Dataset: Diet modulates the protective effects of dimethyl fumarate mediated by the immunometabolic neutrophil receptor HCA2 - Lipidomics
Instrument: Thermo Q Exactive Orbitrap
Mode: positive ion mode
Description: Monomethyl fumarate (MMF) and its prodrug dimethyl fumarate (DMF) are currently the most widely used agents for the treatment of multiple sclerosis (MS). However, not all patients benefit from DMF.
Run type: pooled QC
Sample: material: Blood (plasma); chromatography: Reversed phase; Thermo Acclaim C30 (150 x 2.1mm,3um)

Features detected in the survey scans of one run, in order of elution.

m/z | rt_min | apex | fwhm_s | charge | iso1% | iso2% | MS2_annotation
778.535 | 8.28 | 4.9e7 | 16 | 1 | 48 | - | C42H78NNaO8P+
766.535 | 8.28 | 1.5e7 | 12 | 1 | 47 | - |
1194.817 | 8.33 | 4.5e7 | 12 | 1 | 79 | 35 |
828.548 | 8.38 | 7.5e7 | 26 | 1 | 52 | 23 |
1562.110 | 8.38 | 2.6e7 | 16 | 1 | 95 | - |
806.568 | 8.43 | 4.1e9 | 17 | 1 | 50 | 16 | C46H81NO8P+
703.573 | 8.43 | 1.0e9 | 17 | 1 | 44 | 10 |
1612.127 | 8.43 | 3.7e8 | 14 | 1 | 104 | 60 |
1509.133 | 8.43 | 1.2e8 | 14 | 1 | 96 | 48 |
770.568 | 8.43 | 4.7e7 | 20 | 1 | 50 | 14 | C43H81NO8P+
1634.108 | 8.43 | 3.4e7 | 17 | 1 | 124 | 76 |
1531.114 | 8.43 | 1.7e7 | 17 | 1 | 125 | 60 |
1406.138 | 8.43 | 1.6e7 | 10 | 1 | 86 | 41 |
725.555 | 8.49 | 2.6e7 | 20 | 1 | 41 | 14 |
706.537 | 8.55 | 2.3e8 | 21 | 1 | 41 | 10 | PC 30:0, C38H76NO8P [M+H]+
1638.142 | 8.55 | 6.2e7 | 17 | 1 | 98 | 55 |
1512.092 | 8.55 | 1.6e7 | 20 | 1 | 100 | - |
832.583 | 8.62 | 8.3e8 | 17 | 1 | 53 | 16 | PC 40:7, C48H82NO8P [M+H]+
854.565 | 8.62 | 3.3e7 | 14 | 1 | 56 | - | C48H82NO8P [M+Na]+
738.645 | 8.66 | 3.1e8 | 13 | 1 | 45 | 11 |
792.588 | 8.66 | 4.0e7 | 13 | 1 | 51 | - |
1538.111 | 8.66 | 2.4e7 | 17 | - | - | - |
732.553 | 8.72 | 1.2e9 | 13 | 1 | 44 | 12 |
754.534 | 8.72 | 8.1e7 | 13 | 1 | 41 | - |
1464.098 | 8.72 | 3.7e7 | 13 | 1 | 84 | - |
1514.113 | 8.77 | 1.4e8 | 11 | 1 | 98 | - |
729.590 | 8.77 | 3.2e7 | 14 | 1 | 46 | 10 | SM 36:2;O2, C41H81N2O6P [M+H]+
858.598 | 8.77 | 2.3e7 | 25 | 1 | 53 | 17 | C50H84NO8P [M+H]+
782.569 | 8.83 | 6.5e9 | 18 | 1 | 49 | 14 |
1564.129 | 8.83 | 9.0e8 | 15 | 1 | 101 | 52 |
804.549 | 8.83 | 6.5e7 | 22 | 1 | 49 | - | C44H80NO8P [M+Na]+
1586.110 | 8.83 | 2.6e7 | 18 | 1 | 105 | - |
2347.696 | 8.83 | 2.4e7 | 11 | - | - | - |
764.522 | 8.83 | 2.2e7 | 15 | 1 | 50 | 14 | PE 38:6, C43H74NO8P [M+H]+
2345.685 | 8.83 | 1.5e7 | 11 | - | - | - |
570.546 | 8.90 | 4.8e7 | 15 | 1 | 38 | - |
1524.120 | 8.90 | 2.3e7 | 15 | - | - | - |
808.583 | 8.96 | 2.3e9 | 14 | 1 | 51 | 14 |
1590.143 | 8.96 | 3.0e8 | 12 | 1 | 99 | 52 |
1616.158 | 8.96 | 9.3e7 | 14 | 1 | 98 | 56 |
830.565 | 8.96 | 3.0e7 | 14 | 1 | 49 | - |
820.580 | 8.96 | 1.5e7 | 18 | 1 | 55 | - | C47H82NO8P [M+H]+
1567.143 | 9.02 | 2.3e8 | 29 | - | - | - |
1540.127 | 9.02 | 2.2e8 | 18 | 1 | 94 | - |
805.619 | 9.02 | 1.8e7 | 22 | - | - | - |
758.569 | 9.07 | 8.3e9 | 21 | 1 | 47 | 12 | PC 34:2, C42H80NO8P [M+H]+
2273.686 | 9.07 | 2.8e7 | 10 | 1 | 219 | - |
1516.130 | 9.14 | 2.3e9 | 14 | 1 | 94 | 46 |
758.511 | 9.14 | 3.6e7 | 21 | 1 | 41 | 18 |
1538.110 | 9.14 | 2.8e7 | 17 | 1 | 117 | - |
2297.681 | 9.14 | 2.1e7 | 21 | - | - | - |
758.477 | 9.14 | 1.8e7 | 17 | 1 | 54 | - |
1542.144 | 9.20 | 7.4e8 | 14 | 1 | 93 | 45 |
780.550 | 9.20 | 9.4e7 | 28 | 1 | 47 | - | C42H80NO8P [M+Na]+
1543.590 | 9.20 | 4.9e7 | 11 | 1 | 78 | - |
1556.095 | 9.20 | 3.4e7 | 17 | 2 | 151 | - |
790.571 | 9.20 | 1.9e7 | 17 | 1 | 53 | - | C46H81NO7P+
2322.187 | 9.20 | 1.6e7 | 14 | 2 | 174 | - |
784.584 | 9.25 | 3.3e9 | 17 | 1 | 49 | 14 |
1568.159 | 9.25 | 2.1e8 | 17 | 1 | 89 | 41 |
1569.605 | 9.25 | 5.2e7 | 10 | 1 | 58 | - |
1498.082 | 9.25 | 2.3e7 | 10 | 1 | 74 | - |
1582.107 | 9.25 | 2.2e7 | 13 | 2 | 133 | - |
740.522 | 9.31 | 4.1e7 | 13 | 1 | 48 | 13 | C41H75NO8P+
1564.125 | 9.31 | 2.9e7 | 21 | 1 | 106 | - |
1524.099 | 9.31 | 2.1e7 | 17 | 1 | 96 | 47 |
599.502 | 9.31 | 1.7e7 | 13 | 1 | 37 | - |
806.566 | 9.36 | 8.2e7 | 24 | 1 | 49 | - |
820.583 | 9.36 | 5.4e7 | 14 | 1 | 52 | 15 | C47H83NO8P+
766.537 | 9.36 | 3.7e7 | 17 | 1 | 48 | 12 | C43H77NO8P+
1590.141 | 9.36 | 1.9e7 | 17 | 1 | 101 | - |
577.519 | 9.36 | 1.7e7 | 14 | 1 | 40 | - | C37H69O4+
625.518 | 9.36 | 1.5e7 | 14 | 1 | 40 | - | C41H69O4+
775.594 | 9.48 | 4.4e7 | 14 | 1 | 42 | - |
720.554 | 9.48 | 1.7e7 | 13 | 1 | 42 | - | C39H79NO8P+
753.613 | 9.54 | 2.0e9 | 18 | 1 | 45 | 11 |
1506.218 | 9.54 | 1.0e8 | 10 | 1 | 85 | 39 |
1511.173 | 9.54 | 4.8e7 | 14 | 1 | 82 | 40 |
830.565 | 9.54 | 2.4e7 | 28 | 1 | 57 | - |
716.522 | 9.54 | 2.2e7 | 14 | 1 | 45 | - | C39H75NO8P+
808.584 | 9.59 | 1.9e9 | 17 | 1 | 51 | 30 |
1561.189 | 9.59 | 1.6e8 | 14 | 1 | 90 | 55 |
1592.160 | 9.59 | 1.5e8 | 17 | 1 | 100 | 68 |
1537.189 | 9.59 | 1.4e8 | 14 | 1 | 89 | 46 |
752.607 | 9.59 | 1.2e8 | 18 | - | - | - |
1616.160 | 9.59 | 8.1e7 | 14 | 1 | 102 | 89 |
792.589 | 9.59 | 7.5e7 | 21 | 1 | 50 | 15 | PC O-38:6, C46H82NO7P [M+H]+
1640.167 | 9.59 | 3.6e7 | 14 | 1 | 81 | 72 |
1695.139 | 9.59 | 3.4e7 | 14 | 1 | 116 | 64 |
1536.182 | 9.59 | 1.5e7 | 14 | - | - | - |
627.534 | 9.65 | 3.5e8 | 14 | 1 | 46 | 11 |
904.590 | 9.65 | 1.7e8 | 14 | 1 | 52 | 15 |
746.570 | 9.65 | 1.1e8 | 17 | 1 | 42 | 9 | C41H80NO8P [M+H]+
1569.164 | 9.65 | 9.1e7 | 17 | 1 | 51 | - |
887.563 | 9.65 | 5.5e7 | 14 | 1 | 53 | 17 |
818.603 | 9.65 | 4.8e7 | 17 | 1 | 55 | 18 |
1671.139 | 9.65 | 3.3e7 | 14 | 1 | 107 | 59 |
1774.119 | 9.65 | 2.5e7 | 14 | 1 | 108 | 56 |
1791.145 | 9.65 | 2.3e7 | 14 | 1 | 108 | 59 |
1587.205 | 9.65 | 1.4e7 | 14 | 1 | 73 | 43 |
834.599 | 9.72 | 4.4e8 | 18 | 1 | 53 | 16 | C48H84NO8P [M+H]+
766.574 | 9.72 | 1.5e8 | 18 | 1 | 48 | - | C44H81NO7P+
748.528 | 9.72 | 2.1e7 | 15 | 1 | 49 | 11 |
742.538 | 9.72 | 1.6e7 | 15 | 1 | 50 | - | C41H77NO8P+
1550.149 | 9.72 | 1.4e7 | 11 | 1 | 97 | 62 |
692.559 | 9.77 | 1.4e7 | 17 | 1 | 42 | 10 | C38H79NO7P+
796.585 | 9.89 | 2.4e8 | 17 | 1 | 51 | - | C45H83NO8P+
807.637 | 9.89 | 8.0e7 | 14 | 1 | 51 | 12 |
603.535 | 9.89 | 5.2e7 | 14 | 1 | 42 | 10 |
832.582 | 9.89 | 2.8e7 | 42 | 1 | 52 | - | C46H84NO8P [M+Na]+
822.600 | 9.89 | 2.4e7 | 17 | 1 | 53 | 14 | C47H85NO8P+
880.590 | 9.89 | 2.1e7 | 14 | 1 | 49 | 17 |
818.566 | 9.89 | 1.8e7 | 17 | 1 | 49 | - | C45H82NNaO8P+
663.454 | 10.01 | 6.3e8 | 13 | 1 | 45 | 11 |
1342.928 | 10.01 | 2.3e8 | 13 | 1 | 92 | 45 |
607.391 | 10.01 | 1.0e8 | 13 | 1 | 40 | 9 |
680.480 | 10.01 | 9.6e7 | 13 | 1 | 46 | 12 |
685.435 | 10.01 | 6.8e7 | 13 | 1 | 45 | 12 |
551.328 | 10.01 | 3.2e7 | 13 | 1 | 40 | - |
766.539 | 10.01 | 1.9e7 | 10 | 1 | 40 | - |
495.266 | 10.01 | 1.7e7 | 13 | 1 | 33 | - |
718.575 | 10.01 | 1.5e7 | 35 | 1 | 46 | 13 | C40H80NO7P [M+H]+
768.591 | 10.10 | 4.2e8 | 17 | 1 | 48 | 13 | C44H83NO7P+
742.575 | 10.10 | 5.4e7 | 17 | 1 | 46 | - | C42H80NO7P [M+H]+
790.572 | 10.10 | 3.8e7 | 13 | 1 | 49 | - |
794.569 | 10.10 | 3.4e7 | 17 | 1 | 51 | - |
772.586 | 10.16 | 4.4e8 | 17 | 1 | 50 | 13 | C43H82NO8P [M+H]+
794.605 | 10.16 | 3.5e8 | 18 | 1 | 50 | 13 | C46H84NO7P [M+H]+
798.599 | 10.16 | 4.6e7 | 21 | 1 | 51 | 15 | C45H85NO8P+
816.587 | 10.16 | 3.0e7 | 14 | 1 | 51 | - |
806.567 | 10.22 | 8.1e7 | 15 | - | - | - | C44H82NNaO8P+
724.528 | 10.22 | 2.2e7 | 15 | 1 | 46 | - |
1556.166 | 10.22 | 2.2e7 | 15 | 1 | 85 | 48 |
1578.185 | 10.22 | 2.0e7 | 15 | 1 | 101 | 58 |
1552.169 | 10.22 | 1.6e7 | 18 | 1 | 98 | 42 |
784.585 | 10.29 | 1.1e9 | 19 | 1 | 49 | - |
834.601 | 10.36 | 2.3e9 | 19 | 1 | 52 | 17 | C48H84NO8P [M+H]+
1669.196 | 10.36 | 1.0e8 | 11 | - | - | - |
856.581 | 10.36 | 7.8e7 | 15 | 1 | 53 | 17 |
1618.176 | 10.36 | 5.6e7 | 15 | 1 | 103 | 62 |
860.615 | 10.36 | 3.6e7 | 15 | 1 | 53 | 25 |
1644.193 | 10.36 | 3.4e7 | 15 | 1 | 94 | 52 |
734.570 | 10.42 | 8.3e8 | 19 | 1 | 44 | 11 |
731.607 | 10.42 | 1.2e8 | 15 | 1 | 46 | 12 | C41H84N2O6P+
744.590 | 10.42 | 1.1e8 | 15 | 1 | 47 | 11 |
1568.162 | 10.42 | 6.0e7 | 23 | 1 | 93 | - |
756.551 | 10.42 | 2.7e7 | 15 | 1 | 48 | - |
820.620 | 10.42 | 1.7e7 | 23 | 1 | 50 | - | C48H86NO7P [M+H]+
1594.177 | 10.48 | 9.3e7 | 15 | 1 | 101 | - |
1494.146 | 10.48 | 7.3e7 | 15 | 1 | 99 | 49 |
771.608 | 10.48 | 2.0e7 | 15 | - | - | - |
627.535 | 10.48 | 1.8e7 | 23 | 1 | 45 | - |
782.566 | 10.54 | 7.5e7 | 22 | 1 | 50 | - | C42H82NNaO8P+
760.586 | 10.61 | 6.4e9 | 19 | 1 | 47 | 12 | C42H82NO8P [M+H]+
1520.163 | 10.61 | 8.4e8 | 15 | 1 | 92 | 46 |
1542.143 | 10.61 | 4.2e7 | 22 | 1 | 101 | 73 |
2303.728 | 10.61 | 2.3e7 | 15 | 1 | 62 | 43 |
822.599 | 10.61 | 1.6e7 | 19 | 1 | 53 | - | C47H85NO8P+
2279.739 | 10.61 | 1.6e7 | 15 | 1 | 154 | - |
2302.221 | 10.61 | 1.4e7 | 15 | 2 | 196 | - |
1546.177 | 10.67 | 1.7e8 | 15 | 1 | 97 | 49 |
787.604 | 10.73 | 6.8e8 | 17 | 1 | 27 | 6 |
783.638 | 10.73 | 1.4e7 | 13 | 1 | 48 | - | C45H87N2O6P [M+H]+
1570.178 | 10.79 | 2.5e8 | 13 | 1 | 95 | 52 |
836.614 | 10.79 | 1.1e8 | 23 | 1 | 55 | 16 |
684.204 | 10.79 | 1.9e7 | 13 | 1 | 62 | 48 |
810.601 | 10.83 | 6.5e9 | 17 | 1 | 51 | 15 | PC 38:4, C46H84NO8P [M+H]+
1620.195 | 10.83 | 7.1e8 | 17 | 1 | 102 | 54 |
794.606 | 10.83 | 2.3e7 | 20 | 1 | 47 | - | PC O-38:5, C46H84NO7P [M+H]+
810.703 | 10.89 | 1.6e7 | 17 | - | - | - |
832.581 | 10.95 | 9.3e7 | 20 | 1 | 52 | - |
1643.178 | 10.95 | 4.9e7 | 16 | 1 | 62 | 27 |
1631.684 | 10.95 | 1.4e7 | 13 | 2 | 121 | - |
1596.192 | 11.06 | 2.2e8 | 14 | 1 | 98 | 65 |
629.550 | 11.06 | 3.7e7 | 14 | 1 | 47 | - |
814.616 | 11.06 | 3.5e7 | 30 | - | - | - |
1546.179 | 11.06 | 2.7e7 | 23 | 1 | 100 | 52 |
809.653 | 11.06 | 1.8e7 | 14 | - | - | - |
906.608 | 11.06 | 1.5e7 | 10 | - | - | - |
786.526 | 11.11 | 5.0e7 | 20 | 1 | 57 | 15 |
786.542 | 11.11 | 3.7e7 | 20 | 1 | 54 | 21 |
1675.169 | 11.11 | 1.8e7 | 14 | 1 | 134 | 64 |
786.602 | 11.18 | 8.2e9 | 23 | 1 | 49 | 13 | PC 36:2, C44H84NO8P [M+H]+
1572.195 | 11.18 | 1.2e9 | 16 | 1 | 98 | 50 |
2357.790 | 11.18 | 2.7e7 | 13 | 1 | 193 | - |
2358.286 | 11.18 | 1.9e7 | 13 | 2 | 271 | - |
2379.772 | 11.23 | 1.7e7 | 17 | - | - | - |
2380.268 | 11.28 | 2.1e7 | 17 | 2 | 192 | - |
818.603 | 11.28 | 1.4e7 | 30 | 1 | 46 | - |
768.556 | 11.33 | 8.5e7 | 17 | 1 | 46 | 12 |
1554.148 | 11.33 | 6.0e7 | 13 | 1 | 88 | 45 |
1594.176 | 11.33 | 4.9e7 | 27 | 1 | 114 | - |
627.535 | 11.33 | 3.0e7 | 17 | 1 | 46 | - |
1594.677 | 11.33 | 1.5e7 | 16 | 1 | 77 | - |
798.600 | 11.39 | 1.5e7 | 20 | 1 | 50 | - | C45H85NO8P+
808.582 | 11.45 | 1.3e8 | 34 | 1 | 47 | - |
848.616 | 11.51 | 1.8e7 | 14 | 1 | 52 | 17 | C49H86NO8P [M+H]+
876.570 | 11.51 | 1.7e7 | 20 | 1 | 49 | 14 |
718.575 | 11.56 | 1.4e7 | 16 | 1 | 47 | - | C40H80NO7P [M+H]+
796.621 | 11.61 | 6.4e7 | 16 | 1 | 48 | 13 |
824.615 | 11.61 | 1.8e7 | 20 | 1 | 53 | - | C47H87NO8P+
858.597 | 11.67 | 6.8e7 | 23 | 1 | 55 | 16 |
744.554 | 11.67 | 5.7e7 | 13 | 1 | 46 | 10 |
822.636 | 11.67 | 4.0e7 | 17 | 1 | 47 | - | PC O-40:5, C48H88NO7P [M+H]+
862.631 | 11.67 | 2.9e7 | 17 | 1 | 54 | - | C50H88NO8P [M+H]+
603.535 | 11.67 | 2.5e7 | 17 | 1 | 43 | - |
836.616 | 11.71 | 1.2e9 | 17 | 1 | 53 | 17 |
1672.221 | 11.71 | 4.0e7 | 13 | 1 | 88 | 49 |
1622.209 | 11.71 | 2.3e7 | 17 | 1 | 95 | - |
744.590 | 11.71 | 1.8e7 | 20 | 1 | 45 | - |
1598.210 | 11.71 | 1.7e7 | 17 | 1 | 91 | 52 |
812.617 | 11.78 | 1.5e9 | 17 | 1 | 51 | 14 | C46H87NO8P+
774.601 | 11.78 | 1.2e8 | 20 | 1 | 48 | 12 |
1648.224 | 11.78 | 6.8e7 | 17 | 1 | 95 | 52 |
1624.225 | 11.78 | 5.1e7 | 13 | 1 | 100 | 52 |
820.621 | 11.78 | 2.9e7 | 20 | 1 | 53 | - |
1670.207 | 11.78 | 1.8e7 | 20 | 1 | 124 | - |
776.560 | 11.84 | 2.7e7 | 14 | 1 | 50 | 15 |
1646.206 | 11.84 | 2.0e7 | 23 | 1 | 98 | - |
834.598 | 11.89 | 8.5e7 | 32 | 1 | 51 | - | C46H86NNaO8P+
720.591 | 11.95 | 7.8e7 | 19 | 1 | 44 | 11 |
794.607 | 11.95 | 2.9e7 | 19 | 1 | 49 | - | C46H84NO7P [M+H]+
746.607 | 11.99 | 1.8e8 | 22 | 1 | 47 | 12 |
824.616 | 12.05 | 7.8e7 | 15 | 1 | 53 | 16 | C47H86NO8P [M+H]+
768.589 | 12.05 | 2.5e7 | 24 | 1 | 46 | - |
778.576 | 12.26 | 1.7e7 | 14 | 1 | 49 | 13 | C45H81NO7P+
665.512 | 12.29 | 1.9e7 | 11 | 1 | 44 | 12 |
800.617 | 12.40 | 2.5e8 | 17 | 1 | 50 | 14 | C45H86NO8P [M+H]+
796.622 | 12.40 | 1.3e8 | 17 | 1 | 49 | 14 |
822.598 | 12.40 | 3.2e7 | 17 | 1 | 49 | - | C45H86NNaO8P+
860.613 | 12.40 | 2.4e7 | 21 | 1 | 53 | - |
818.603 | 12.40 | 1.7e7 | 19 | 1 | 49 | - |
838.631 | 12.46 | 1.8e8 | 17 | 1 | 54 | 16 |
1482.904 | 12.46 | 5.7e7 | 14 | 1 | 85 | 40 |
752.559 | 12.46 | 3.1e7 | 14 | 1 | 48 | 13 |
1499.931 | 12.46 | 2.7e7 | 14 | 1 | 79 | 40 |
1504.885 | 12.46 | 2.0e7 | 18 | 1 | 83 | 38 |
812.617 | 12.52 | 7.6e8 | 21 | 1 | 51 | 15 | C46H86NO8P [M+H]+
834.597 | 12.52 | 1.0e8 | 21 | 1 | 51 | - |
758.222 | 12.52 | 9.3e7 | 14 | 1 | 75 | 59 |
600.520 | 12.52 | 1.5e7 | 17 | - | - | - | TG 32:0, C35H66O6 [M+NH4]+
605.475 | 12.57 | 1.9e7 | 17 | 1 | 38 | 8 |
785.654 | 12.68 | 5.6e7 | 16 | 1 | 50 | 14 | C45H90N2O6P+
807.635 | 12.68 | 1.4e7 | 16 | 1 | 51 | 14 | C45H89N2NaO6P+
762.601 | 12.74 | 3.1e8 | 16 | 1 | 46 | 12 | C42H84NO8P [M+H]+
759.638 | 12.74 | 4.0e7 | 16 | 1 | 48 | 12 | SM 38:1;O2, C43H87N2O6P [M+H]+
784.583 | 12.74 | 3.8e7 | 17 | 1 | 43 | - | C42H84NNaO8P+
1456.889 | 12.74 | 3.4e7 | 13 | 1 | 88 | 40 |
1473.915 | 12.74 | 1.7e7 | 13 | 1 | 84 | 38 |
1478.871 | 12.74 | 1.4e7 | 13 | 1 | 79 | 40 |
772.622 | 12.80 | 4.8e7 | 16 | 1 | 49 | 13 | PC O-36:2, C44H86NO7P [M+H]+
1550.208 | 12.80 | 2.1e7 | 17 | 1 | 93 | 45 |
788.556 | 12.85 | 1.7e7 | 17 | 1 | 63 | - |
788.617 | 12.91 | 3.5e9 | 19 | 1 | 49 | 13 | C44H86NO8P [M+H]+
1576.225 | 12.91 | 2.9e8 | 16 | 1 | 97 | 52 |
1598.708 | 12.91 | 1.7e7 | 16 | 1 | 78 | 28 |
811.666 | 12.96 | 2.7e8 | 16 | 1 | 54 | 15 | C47H92N2O6P+
1598.206 | 12.96 | 7.4e7 | 23 | 1 | 98 | 54 |
1204.402 | 12.96 | 1.4e7 | 23 | 2 | 142 | - |
810.597 | 13.01 | 1.5e8 | 36 | 1 | 52 | - |
833.649 | 13.06 | 2.1e7 | 23 | 1 | 56 | 14 | C47H91N2O6P [M+Na]+
878.585 | 13.12 | 2.0e7 | 20 | 1 | 52 | 14 |
814.632 | 13.29 | 2.0e8 | 19 | 1 | 51 | 15 | C46H88NO8P [M+H]+
785.655 | 13.29 | 5.4e7 | 16 | 1 | 50 | 13 |
836.614 | 13.29 | 5.1e7 | 16 | 1 | 51 | - |
838.631 | 13.29 | 4.9e7 | 16 | 1 | 49 | 20 |
807.636 | 13.29 | 1.7e7 | 16 | 1 | 47 | 12 | C45H89N2NaO6P+
610.540 | 13.35 | 4.7e7 | 15 | 1 | 38 | 8 |
799.671 | 13.82 | 4.0e7 | 16 | 1 | 52 | 14 | C46H92N2O6P+
1470.908 | 13.86 | 1.6e7 | 15 | 1 | 82 | 38 |
802.633 | 14.24 | 2.8e7 | 23 | 1 | 49 | 14 | C45H88NO8P [M+H]+
832.241 | 14.32 | 3.1e7 | 13 | 1 | 81 | 71 |
548.504 | 14.46 | 3.1e8 | 12 | 1 | 39 | 8 |
475.414 | 14.46 | 6.7e7 | 12 | 1 | 35 | 6 |
553.458 | 14.46 | 5.0e7 | 12 | 1 | 40 | 7 |
419.351 | 14.46 | 3.0e7 | 12 | 1 | 30 | 5 |
617.511 | 14.57 | 3.8e7 | 13 | 1 | 41 | 9 | C37H70O5 [M+Na]+
799.668 | 14.57 | 2.9e7 | 19 | 1 | 50 | 13 | C46H92N2O6P+
643.526 | 14.62 | 3.1e7 | 16 | 1 | 46 | 10 |
806.604 | 14.62 | 1.4e7 | 16 | 1 | 56 | 14 |
628.551 | 14.67 | 1.2e8 | 15 | 1 | 41 | 9 | TG 34:0, C37H70O6 [M+NH4]+
633.505 | 14.67 | 1.1e8 | 12 | 1 | 42 | 9 | C37H70NaO6+
1244.022 | 14.67 | 4.9e7 | 9 | 1 | 82 | 36 |
1255.046 | 14.67 | 1.5e7 | 12 | - | - | - |
774.636 | 14.73 | 1.7e7 | 22 | 1 | 47 | 13 | C44H89NO7P+
824.650 | 14.77 | 4.9e7 | 16 | 1 | 51 | 18 |
780.589 | 14.77 | 1.7e7 | 12 | 1 | 46 | - | C45H83NO7P+
813.684 | 14.83 | 1.3e9 | 16 | 1 | 53 | 15 | C47H93N2O6P [M+H]+
835.664 | 14.83 | 2.1e8 | 19 | 1 | 54 | 16 | C47H93N2NaO6P+
1648.340 | 14.83 | 6.6e7 | 13 | 1 | 115 | 59 |
1626.359 | 14.83 | 4.7e7 | 13 | 1 | 106 | 57 |
1484.918 | 14.87 | 3.5e7 | 14 | 1 | 83 | 39 |
1501.944 | 14.87 | 1.8e7 | 14 | 1 | 84 | 40 |
816.647 | 15.00 | 6.1e7 | 26 | 1 | 54 | 15 | C46H90NO8P [M+H]+
772.274 | 15.00 | 1.8e7 | 14 | 1 | 73 | 59 |
790.632 | 15.05 | 6.0e7 | 21 | 1 | 50 | 13 | PC 36:0, C44H88NO8P [M+H]+
787.670 | 15.11 | 2.5e8 | 16 | 1 | 50 | 13 |
809.651 | 15.11 | 7.3e7 | 16 | 1 | 51 | 13 |
800.653 | 15.17 | 1.9e7 | 21 | 1 | 49 | 14 |
782.607 | 15.17 | 1.5e7 | 13 | 1 | 49 | 14 |
792.671 | 15.22 | 2.4e7 | 14 | 1 | 52 | 16 |
832.663 | 15.26 | 4.5e7 | 14 | 1 | 57 | 16 |
806.649 | 15.45 | 2.8e7 | 11 | 1 | 51 | 14 |
813.686 | 15.50 | 7.0e7 | 16 | 1 | 53 | 27 | C47H93N2O6P [M+H]+
835.667 | 15.50 | 1.9e7 | 16 | 1 | 52 | 26 | C47H93N2NaO6P+
647.460 | 15.63 | 2.6e7 | 10 | 1 | 47 | 11 |
801.686 | 16.02 | 1.3e8 | 15 | 1 | 51 | 14 |
823.666 | 16.02 | 4.1e7 | 14 | 1 | 51 | 15 |
846.293 | 16.12 | 2.0e7 | 8 | 1 | 85 | 71 |
820.663 | 16.23 | 1.6e7 | 11 | 1 | 52 | 14 |
656.581 | 16.35 | 5.5e8 | 10 | 1 | 44 | 10 | TG 36:0, C39H74O6 [M+NH4]+
1300.084 | 16.35 | 2.5e8 | 10 | 1 | 84 | 39 |
661.535 | 16.35 | 2.2e8 | 15 | 1 | 44 | 10 | C39H74NaO6+
439.377 | 16.35 | 1.3e8 | 10 | 1 | 30 | 5 | C27H51O4+
1295.129 | 16.35 | 4.1e7 | 10 | 1 | 85 | 42 | C78H152NO12+
677.509 | 16.35 | 1.8e7 | 15 | 1 | 46 | 14 |
467.408 | 16.39 | 1.7e7 | 10 | 1 | 30 | 5 | C29H55O4+
630.618 | 16.52 | 2.4e7 | 11 | 1 | 46 | 11 | Cer 42:2;O2, C42H81NO3 [M+H-H2O]+
670.610 | 16.55 | 3.2e7 | 14 | 1 | 47 | 11 |
687.553 | 16.55 | 1.4e7 | 17 | 1 | 44 | 11 |
713.569 | 16.67 | 1.5e7 | 14 | 1 | 45 | 11 |
815.700 | 16.76 | 3.1e8 | 14 | 1 | 52 | 15 |
837.681 | 16.76 | 9.5e7 | 14 | 1 | 55 | 15 |
834.679 | 16.93 | 2.9e7 | 11 | 1 | 53 | 16 |
794.688 | 16.93 | 1.4e7 | 11 | 1 | 52 | 15 | C48H93NO8 [M+H-H2O]+
658.612 | 17.39 | 1.7e7 | 9 | 1 | 46 | 11 |
684.612 | 17.64 | 8.4e8 | 9 | 1 | 46 | 11 | TG 38:0, C41H78O6 [M+NH4]+
1356.146 | 17.64 | 2.8e8 | 9 | 1 | 91 | 44 |
689.567 | 17.64 | 2.4e8 | 14 | 1 | 47 | 12 | C41H78NaO6+
467.408 | 17.64 | 2.3e8 | 9 | 1 | 32 | 6 | C29H55O4+
439.377 | 17.64 | 7.7e7 | 9 | 1 | 29 | 5 |
1351.191 | 17.64 | 7.4e7 | 9 | 1 | 87 | 42 |
705.540 | 17.64 | 1.6e7 | 14 | 1 | 43 | 15 |
710.627 | 17.68 | 1.2e8 | 12 | 1 | 47 | 13 | TG 40:1, C43H80O6 [M+NH4]+
1382.161 | 17.68 | 5.2e7 | 12 | 1 | 92 | 46 |
495.440 | 17.68 | 2.2e7 | 12 | 1 | 34 | 5 |
493.424 | 17.68 | 2.2e7 | 12 | 1 | 40 | - | C31H57O4+
521.455 | 17.68 | 1.8e7 | 12 | 1 | 38 | - | C33H62O5 [M+H-H2O]+
715.583 | 17.71 | 4.7e7 | 13 | 1 | 45 | 13 | C43H80O6 [M+Na]+
736.645 | 17.82 | 7.7e7 | 11 | 1 | 49 | 13 |
741.599 | 17.82 | 6.7e7 | 11 | 1 | 49 | 13 |
519.440 | 17.82 | 2.1e7 | 11 | 1 | 36 | - |
672.626 | 17.98 | 4.3e7 | 11 | 1 | 46 | 12 |
632.634 | 17.98 | 3.0e7 | 10 | 1 | 46 | 11 |
650.645 | 17.98 | 1.4e7 | 10 | 1 | 46 | 11 |
817.610 | 18.41 | 5.7e7 | 10 | 1 | 59 | 19 |
812.655 | 18.41 | 3.5e7 | 10 | 1 | 60 | 17 |
795.629 | 18.41 | 2.9e7 | 10 | 1 | 59 | 19 |
971.709 | 18.56 | 1.7e7 | 9 | 1 | 71 | 25 |
966.753 | 18.61 | 2.9e7 | 12 | 1 | 68 | 23 | C63H96O6 [M+NH4]+
712.644 | 18.65 | 8.5e8 | 14 | 1 | 49 | 13 |
738.659 | 18.65 | 6.0e8 | 14 | 1 | 51 | 13 |
521.455 | 18.65 | 1.9e8 | 14 | 1 | 37 | - | C33H62O5 [M+H-H2O]+
717.598 | 18.65 | 1.7e8 | 16 | 1 | 47 | 13 | C43H82O6 [M+Na]+
1412.209 | 18.65 | 1.4e8 | 14 | 1 | 99 | 47 |
467.408 | 18.65 | 1.1e8 | 11 | 1 | 32 | 5 |
1407.254 | 18.65 | 6.3e7 | 11 | 1 | 97 | 54 |
1433.269 | 18.65 | 5.6e7 | 11 | 1 | 100 | 48 |
495.439 | 18.70 | 2.4e8 | 14 | 1 | 33 | 6 |
1438.224 | 18.70 | 1.3e8 | 14 | 1 | 94 | 50 |
743.614 | 18.70 | 1.1e8 | 16 | 1 | 48 | 14 |
439.377 | 18.70 | 6.5e7 | 11 | 1 | 33 | 5 |
1464.240 | 18.70 | 3.2e7 | 13 | 1 | 99 | 52 |
840.705 | 18.70 | 1.6e7 | 13 | 1 | 61 | 21 | TG 50:6, C53H90O6 [M+NH4]+
1459.284 | 18.70 | 1.4e7 | 11 | 1 | 101 | 51 |
764.675 | 18.84 | 1.3e8 | 11 | 1 | 52 | 15 |
769.629 | 18.84 | 6.3e7 | 14 | 1 | 49 | 12 |
547.471 | 18.84 | 1.5e7 | 14 | 1 | 35 | - |
942.753 | 18.88 | 8.8e7 | 11 | 1 | 68 | 24 |
992.768 | 18.88 | 7.8e7 | 11 | 1 | 73 | 27 | TG 62:14, C65H98O6 [M+NH4]+
790.690 | 18.88 | 3.5e7 | 11 | 1 | 56 | 17 |
947.708 | 18.88 | 3.4e7 | 14 | 1 | 68 | 23 |
997.723 | 18.88 | 2.9e7 | 11 | 1 | 73 | 24 |
795.645 | 18.88 | 1.6e7 | 14 | 1 | 53 | 16 |
816.707 | 18.98 | 1.7e8 | 14 | 1 | 58 | 17 |
821.661 | 19.02 | 8.2e7 | 14 | 1 | 58 | 18 |
968.769 | 19.14 | 2.2e8 | 12 | 1 | 69 | 25 |
973.724 | 19.14 | 7.8e7 | 12 | 1 | 71 | 25 |
918.754 | 19.19 | 1.4e8 | 20 | 1 | 66 | - |
923.708 | 19.27 | 5.3e7 | 18 | 1 | 65 | 22 |
892.738 | 19.27 | 2.8e7 | 43 | 1 | 63 | - | TG 54:8, C57H94O6 [M+NH4]+
873.693 | 19.27 | 2.1e7 | 13 | 1 | 58 | 19 |
899.708 | 19.37 | 8.2e7 | 14 | 1 | 58 | 19 |
944.769 | 19.41 | 1.1e9 | 13 | 1 | 68 | 24 | TG 58:10, C61H98O6 [M+NH4]+
894.753 | 19.41 | 3.1e8 | 21 | 1 | 65 | - |
949.723 | 19.41 | 2.0e8 | 13 | 1 | 68 | 23 |
842.722 | 19.41 | 3.1e7 | 26 | 1 | 60 | - |
1876.457 | 19.41 | 1.9e7 | 11 | 1 | 141 | 92 |
965.696 | 19.41 | 1.4e7 | 11 | 1 | 65 | 35 |
816.706 | 19.45 | 2.3e7 | 13 | 1 | 57 | - | TG 48:4, C51H90O6 [M+NH4]+
623.502 | 19.45 | 2.0e7 | 27 | 1 | 44 | - |
994.784 | 19.50 | 1.0e8 | 15 | 1 | 68 | - | C65H104NO6+
766.690 | 19.55 | 7.8e8 | 10 | 1 | 52 | 14 | TG 44:1, C47H88O6 [M+NH4]+
740.675 | 19.55 | 7.6e8 | 13 | 1 | 51 | 14 |
523.471 | 19.55 | 1.3e8 | 13 | 1 | 37 | 8 |
495.440 | 19.55 | 1.2e8 | 13 | 1 | 35 | 7 |
745.630 | 19.55 | 1.2e8 | 13 | 1 | 49 | 14 |
771.645 | 19.55 | 1.2e8 | 10 | 1 | 54 | 15 |
467.408 | 19.55 | 1.0e8 | 10 | 1 | 31 | 6 |
549.486 | 19.55 | 1.0e8 | 10 | 1 | 38 | 8 | C35H66O5 [M+H-H2O]+
